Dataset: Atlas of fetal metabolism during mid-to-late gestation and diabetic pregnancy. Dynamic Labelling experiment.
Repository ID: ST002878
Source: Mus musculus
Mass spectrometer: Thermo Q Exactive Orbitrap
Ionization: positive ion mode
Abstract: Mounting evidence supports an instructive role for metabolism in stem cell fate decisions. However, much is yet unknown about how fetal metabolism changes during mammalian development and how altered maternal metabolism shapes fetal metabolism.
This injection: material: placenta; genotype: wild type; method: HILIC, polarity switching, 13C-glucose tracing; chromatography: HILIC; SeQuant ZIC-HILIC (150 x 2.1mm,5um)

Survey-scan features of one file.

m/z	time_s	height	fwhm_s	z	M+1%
186.076	680	3.5e3	37	-	-
274.909	680	3.5e3	27	-	-
319.937	680	2.9e3	27	-	-
255.097	684	3.2e4	20	-	-
203.150	684	1.1e4	24	-	-
138.054	684	9.6e3	89	-	-
137.076	684	9.2e3	14	-	-
124.937	684	8.3e3	67	-	-
402.875	684	6.9e3	37	-	-
316.187	684	6.2e3	24	-	-
108.045	684	4.5e3	20	-	-
141.066	684	4.5e3	50	-	-
207.972	684	4.4e3	44	-	-
129.091	684	4.3e3	64	-	-
169.133	684	3.6e3	44	-	-
209.060	684	3.0e3	17	-	-
144.927	687	3.6e4	54	-	-
247.164	687	2.4e4	37	-	-
466.111	687	1.6e4	14	-	-
236.159	687	1.5e4	20	-	-
133.124	687	1.4e4	17	-	-
116.098	687	1.3e4	17	-	-
244.932	687	1.3e4	67	-	-
322.909	687	9.2e3	50	-	-
462.246	687	8.3e3	20	-	-
140.959	687	6.3e3	44	-	-
317.941	687	4.8e3	47	-	-
236.140	687	4.7e3	14	-	-
135.076	687	4.4e3	57	-	-
252.024	687	3.8e3	37	-	-
293.933	687	3.8e3	37	-	-
454.868	687	3.3e3	31	-	-
523.996	691	9.6e4	20	1	11
239.169	691	6.0e4	17	-	-
256.176	691	5.2e4	17	-	-
234.133	691	4.1e4	20	-	-
545.978	691	3.5e4	20	-	-
215.139	691	3.4e4	17	1	25
220.925	691	2.7e4	80	-	-
198.112	691	2.5e4	24	-	-
